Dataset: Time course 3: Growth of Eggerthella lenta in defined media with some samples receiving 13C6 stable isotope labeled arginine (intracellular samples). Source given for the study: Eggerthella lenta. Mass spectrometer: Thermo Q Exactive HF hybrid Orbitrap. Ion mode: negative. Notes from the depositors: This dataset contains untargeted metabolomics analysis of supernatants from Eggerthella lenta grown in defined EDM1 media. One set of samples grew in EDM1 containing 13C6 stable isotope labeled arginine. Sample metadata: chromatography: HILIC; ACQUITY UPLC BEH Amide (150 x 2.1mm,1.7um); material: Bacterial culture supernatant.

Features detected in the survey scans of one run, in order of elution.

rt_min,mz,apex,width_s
1.24,240.911,1.7e5,6
1.24,180.900,1.7e5,8
1.24,174.088,1.4e5,17
1.24,109.030,1.4e5,16
1.24,114.934,1.2e5,8
1.24,163.929,1.1e5,8
1.24,165.023,9.7e4,6
1.24,136.910,9.5e4,10
1.24,293.176,9.2e4,5
1.24,263.973,8.3e4,3
1.24,129.976,6.5e4,5
1.24,284.971,5.9e4,3
1.24,182.897,5.5e4,11
1.24,148.044,5.5e4,30
1.24,190.976,5.2e4,6
1.24,68.014,5.0e4,40
1.24,212.131,4.9e4,23
1.24,110.976,4.9e4,11
1.24,116.951,4.1e4,4
1.24,63.993,4.0e4,8
1.24,145.950,3.2e4,5
1.24,214.937,3.1e4,7
1.24,130.958,3.1e4,7
1.24,205.923,3.1e4,7
1.24,116.931,3.0e4,9
1.24,295.887,2.9e4,3
1.24,190.051,2.9e4,6
1.24,276.018,2.9e4,5
1.24,188.888,2.6e4,19
1.24,203.104,2.2e4,26
1.24,124.891,2.1e4,8
1.24,187.908,2.0e4,6
1.24,74.025,1.8e4,13
1.24,182.989,1.8e4,36
1.24,350.868,1.8e4,30
1.24,274.890,1.7e4,3
1.25,162.940,7.5e4,7
1.25,131.083,7.1e4,10
1.25,174.956,6.0e4,8
1.25,123.902,4.8e4,7
1.25,199.887,4.3e4,11
1.25,321.872,3.9e4,6
1.25,173.104,3.5e4,8
1.25,244.044,2.9e4,3
1.25,138.907,2.8e4,12
1.25,94.981,2.3e4,7
1.25,262.002,2.3e4,6
1.25,243.100,2.0e4,3
1.25,104.025,1.9e4,23
1.25,177.913,1.5e4,28
1.25,102.957,1.5e4,6
1.26,218.943,7.4e4,2
1.26,211.098,5.0e4,3
1.26,131.091,4.0e4,6
1.26,65.014,3.1e4,14
1.26,212.085,3.0e4,12
1.26,116.907,2.7e4,7
1.26,119.947,2.6e4,8
1.26,112.040,2.6e4,4
1.26,165.075,1.9e4,15
1.26,391.871,1.8e4,17
1.26,186.888,1.5e4,6
1.28,243.160,2.2e5,2
1.28,258.017,1.7e5,3
1.28,292.956,1.7e5,2
1.28,338.892,1.3e5,2
1.28,273.981,1.1e5,2
1.28,394.909,9.7e4,2
1.28,302.984,9.3e4,3
1.28,233.936,6.4e4,60
1.28,194.906,4.1e4,17
1.28,190.889,4.1e4,8
1.28,231.996,3.9e4,18
1.28,311.169,3.1e4,7
1.28,326.036,2.8e4,3
1.28,354.032,2.7e4,5
1.28,356.172,2.4e4,5
1.28,160.936,2.0e4,8
1.28,189.940,1.9e4,36
1.28,194.082,1.8e4,40
1.29,213.964,1.6e5,3
1.29,245.140,1.1e5,3
1.29,203.937,6.3e4,6
1.29,221.903,5.9e4,56
1.29,213.880,3.3e4,7
1.29,250.920,2.0e4,10
1.29,171.066,2.0e4,11
1.29,132.923,1.6e4,25
1.29,229.973,1.6e4,17
1.29,168.989,1.6e4,6
1.29,199.851,1.4e4,8
1.30,229.145,5.5e4,2
1.30,113.926,5.4e4,18
1.30,159.103,4.4e4,3
1.32,143.071,3.7e4,6
1.35,163.897,8.6e4,9
1.35,215.129,6.3e4,3
1.35,129.936,5.5e4,10
1.35,305.172,5.0e4,2
1.35,119.908,3.2e4,9
1.35,231.871,3.0e4,17
1.35,127.870,2.9e4,7
1.35,269.845,2.2e4,9
1.35,277.877,2.1e4,7
1.35,357.881,2.1e4,48
1.35,269.838,2.0e4,7
1.35,127.040,1.9e4,4
1.35,223.908,1.9e4,11
1.35,365.849,1.8e4,8
1.35,301.863,1.8e4,31
1.35,260.816,1.7e4,12
1.36,219.846,1.3e5,22
1.36,217.866,1.2e5,8
1.36,207.837,1.1e5,7
1.36,116.921,9.9e4,17
1.36,227.895,3.6e4,9
1.36,174.926,3.6e4,9
1.36,212.129,3.1e4,5
1.36,145.087,3.0e4,3
1.36,242.888,3.0e4,9
1.36,219.863,2.1e4,7
1.36,315.893,1.8e4,29
1.36,171.932,1.7e4,18
1.37,228.161,2.1e5,3
1.37,225.897,1.1e5,9
1.37,221.843,8.6e4,21
1.37,209.834,3.9e4,9
1.37,231.999,3.3e4,4
1.37,192.900,1.5e4,7
1.37,279.857,1.5e4,19
1.38,265.851,1.4e5,10
1.38,267.848,9.3e4,9
1.38,201.113,7.9e4,3
1.38,229.874,5.0e4,7
1.38,165.895,2.5e4,7
1.38,271.921,2.1e4,10
1.38,239.852,1.9e4,8
1.38,213.874,1.8e4,5
1.39,226.909,7.5e4,21
1.39,275.880,5.2e4,9
1.39,181.051,3.9e4,6
1.39,252.916,3.3e4,10
1.39,102.934,2.6e4,18
1.39,234.856,1.8e4,18
1.39,321.904,1.7e4,13
1.41,215.869,2.0e5,8
1.41,205.840,1.0e5,10
1.41,125.024,8.3e4,4
1.41,125.873,4.9e4,9
1.41,248.129,1.9e4,4
1.41,147.927,1.7e4,8
1.41,347.873,1.5e4,16
1.41,127.015,1.4e4,34
1.42,68.996,1.8e5,7
1.42,292.870,2.0e4,18
1.43,214.145,9.0e4,5
1.45,311.882,2.0e5,4
1.45,313.879,1.7e5,4
1.45,235.001,9.8e4,2
1.45,371.893,9.0e4,3
1.45,373.890,7.1e4,2
1.45,315.876,5.9e4,3
1.45,269.939,3.9e4,3
1.45,323.908,2.4e4,3
1.45,125.097,2.3e4,3
1.45,337.862,2.1e4,5
1.45,190.938,1.8e4,12
1.46,118.051,2.1e5,3
1.46,136.863,1.6e5,102
1.46,151.040,7.7e4,7
1.46,279.968,6.9e4,3
1.46,104.035,6.5e4,160
1.46,152.996,5.9e4,4
1.46,113.008,4.4e4,9
1.46,386.842,4.2e4,20
1.46,240.028,3.8e4,6
1.46,321.912,3.1e4,3
1.46,138.860,2.7e4,23
1.46,231.012,2.5e4,4
1.46,154.993,2.2e4,3
1.46,388.842,2.2e4,20
1.46,243.045,1.8e4,3
1.46,155.897,1.5e4,12
1.46,135.971,1.5e4,5
1.47,172.868,3.7e4,25
1.47,193.927,1.5e4,31
1.49,157.051,2.0e5,5
1.49,113.061,2.9e4,4
1.49,239.852,1.9e4,12
1.49,333.839,1.8e4,14
1.49,241.885,1.8e4,4
1.49,147.927,1.7e4,9
1.50,299.919,1.1e5,44
1.50,200.129,7.9e4,3
1.50,267.047,5.6e4,7
1.50,318.044,2.8e4,4
1.50,212.129,2.7e4,4
1.50,355.850,2.1e4,18
1.50,219.863,1.7e4,9
1.50,124.004,1.6e4,14
1.50,108.046,1.4e4,65
1.52,138.056,1.7e5,3
1.52,182.046,7.6e4,3
1.52,172.025,4.3e4,6
1.52,107.050,2.2e4,5
1.52,154.015,2.2e4,12
1.52,184.890,1.5e4,21
1.53,205.035,1.6e5,5
1.53,268.031,8.2e4,5
1.53,241.012,4.7e4,6
1.53,112.988,3.2e4,15
1.53,319.028,3.0e4,5
1.53,111.082,2.8e4,3
1.53,145.087,2.5e4,7
1.53,223.840,1.9e4,25
1.53,165.895,1.7e4,7
1.53,156.030,1.7e4,24
1.53,243.009,1.7e4,7
1.53,342.854,1.4e4,20
1.54,207.837,8.3e4,11
1.54,117.056,7.3e4,5
1.54,112.963,3.3e4,12
1.54,190.881,3.2e4,12
1.54,212.020,2.9e4,19
1.54,95.025,2.8e4,12
1.54,93.035,2.0e4,8
1.54,131.054,1.7e4,24
1.54,91.030,1.6e4,13
1.54,185.896,1.5e4,34
1.54,300.920,1.5e4,18
1.55,215.869,1.4e5,11
1.55,217.866,8.9e4,11
1.55,229.874,4.7e4,11
1.55,153.900,4.0e4,19
1.55,190.918,2.0e4,7
1.55,248.130,1.8e4,4
1.57,173.082,1.9e5,3
1.57,185.082,2.0e4,4
1.58,87.020,8.3e4,4
1.58,90.988,4.2e4,7
1.58,187.025,3.5e4,4
1.58,112.965,2.9e4,13
1.59,100.953,2.0e4,41
1.59,498.785,1.8e4,28
1.60,307.856,4.3e4,24
1.60,71.014,3.4e4,5
1.60,204.051,2.6e4,12
1.60,251.041,1.7e4,6
1.60,155.874,1.6e4,52
1.62,236.930,4.0e4,38
1.62,169.929,2.2e4,8
1.62,180.919,2.0e4,30
1.62,190.918,1.8e4,5
1.62,187.909,1.7e4,11
1.62,240.855,1.4e4,8
1.63,167.932,9.5e4,4
1.63,91.020,5.2e4,26
1.63,190.977,3.3e4,28
1.63,131.064,2.7e4,6
1.63,102.934,2.3e4,17
1.63,146.972,2.3e4,6
1.63,326.830,1.7e4,19
1.63,157.863,1.6e4,14
1.63,183.906,1.4e4,3
1.64,86.000,1.5e5,17
1.64,159.066,9.2e4,9
1.64,115.076,8.0e4,4
1.64,256.945,3.6e4,10
1.64,231.997,3.1e4,11
1.65,213.994,1.8e5,11
1.65,215.033,4.1e4,11
1.65,265.965,2.3e4,11
1.65,259.931,1.6e4,9
1.66,255.936,1.3e5,11
1.66,272.000,9.6e4,9
1.66,129.019,8.5e4,7
1.66,257.933,7.9e4,11
1.66,285.960,2.6e4,7
1.66,258.941,2.5e4,8
1.66,285.132,2.2e4,4
1.66,234.992,1.7e4,9
1.67,230.996,2.1e5,11
1.67,283.963,7.0e4,10
1.67,232.997,5.4e4,10
1.67,328.062,4.2e4,5
1.67,247.987,3.1e4,11
1.67,282.955,2.9e4,9
1.67,271.136,1.7e4,5
1.67,187.006,1.7e4,12
1.67,298.984,1.6e4,12
1.67,126.056,1.6e4,6
1.67,292.984,1.5e4,9
1.69,199.059,7.6e4,10
1.69,275.994,3.7e4,10
1.69,363.075,2.7e4,9
1.69,232.023,2.1e4,11
1.69,316.062,1.9e4,7
1.69,177.913,1.5e4,42
1.70,85.066,8.4e4,9
1.70,115.004,7.3e4,7
1.70,131.067,5.9e4,9
1.70,157.068,4.3e4,10
1.70,293.992,3.1e4,10
1.70,376.927,2.0e4,9
1.70,113.009,1.8e4,5
1.70,214.994,1.6e4,12
1.70,244.005,1.6e4,10
1.70,156.071,1.6e4,4
1.70,113.061,1.5e4,9
1.70,189.030,1.4e4,9
1.71,366.858,5.2e4,59
1.71,277.002,5.0e4,9
1.71,310.982,4.8e4,11
1.71,265.877,4.5e4,52
1.71,125.873,4.3e4,36
1.71,203.073,2.6e4,12
1.71,315.948,2.5e4,10
1.71,312.983,2.5e4,10
1.71,133.078,2.0e4,9
1.71,249.987,1.6e4,8
1.72,220.967,6.3e4,11
1.72,127.870,2.7e4,31
1.72,146.906,2.4e4,39
1.72,222.964,1.6e4,9
1.72,229.973,1.6e4,21
1.72,378.927,1.5e4,8
1.72,214.821,1.5e4,39
1.74,216.049,4.7e4,12
1.74,131.101,4.7e4,6
1.74,190.879,3.0e4,17
1.74,212.017,3.0e4,26
1.75,131.054,1.7e4,37
1.75,279.002,1.7e4,12
1.75,161.914,1.5e4,38
1.76,137.036,2.1e5,4
1.76,131.098,1.2e5,9
1.76,215.881,4.5e4,44
1.76,212.131,2.8e4,53
1.76,93.046,2.7e4,4
1.76,146.970,2.3e4,13
1.76,146.046,2.0e4,26
1.76,136.040,1.7e4,13
1.76,354.032,1.6e4,20
1.76,145.070,1.5e4,52
1.77,131.078,4.0e4,12
1.77,342.854,1.6e4,33
1.80,103.040,4.9e4,3
1.80,364.874,1.5e4,11
1.80,169.834,1.4e4,10
1.81,117.056,1.7e5,2
1.83,236.075,2.7e4,8
1.84,91.020,4.5e4,6
1.84,231.999,2.8e4,6
1.84,212.135,2.1e4,14
1.84,272.039,1.6e4,6
1.86,140.986,6.2e4,54
1.86,199.978,3.0e4,12
1.86,249.017,2.8e4,12
1.86,327.977,2.1e4,14
1.86,173.020,1.7e4,4
1.86,212.063,1.7e4,19
1.87,86.000,1.4e5,9
1.87,344.967,4.2e4,8
1.87,158.847,3.1e4,28
1.87,281.971,2.5e4,6
1.87,309.979,2.0e4,13
1.87,319.945,1.9e4,12
1.87,346.967,1.7e4,16
1.87,72.993,1.7e4,17
1.87,356.829,1.6e4,49
1.88,291.918,6.4e4,11
1.88,305.984,6.4e4,11
1.88,250.033,4.1e4,11
1.88,216.981,3.2e4,12
1.88,191.052,1.9e4,4
1.88,266.007,1.8e4,9
1.88,237.058,1.8e4,9
1.88,257.984,1.7e4,8
1.88,311.169,1.4e4,17
1.89,147.045,1.6e5,10
1.89,264.981,1.3e5,11
1.89,289.921,9.7e4,10
1.89,247.978,8.4e4,12
1.89,317.948,5.6e4,10
1.89,339.839,5.6e4,45
1.89,233.043,5.5e4,11
1.89,254.952,3.8e4,11
1.89,290.929,2.3e4,5
1.89,187.910,1.9e4,14
1.89,214.939,1.6e4,14
1.89,145.862,1.6e4,20
1.89,299.950,1.5e4,10
1.89,269.948,1.4e4,9
1.90,113.024,3.3e4,7
1.90,188.986,2.8e4,7
1.90,102.933,2.1e4,11
1.90,207.012,1.8e4,11
1.90,316.940,1.8e4,9
1.90,292.926,1.6e4,11
1.91,231.864,1.7e4,12
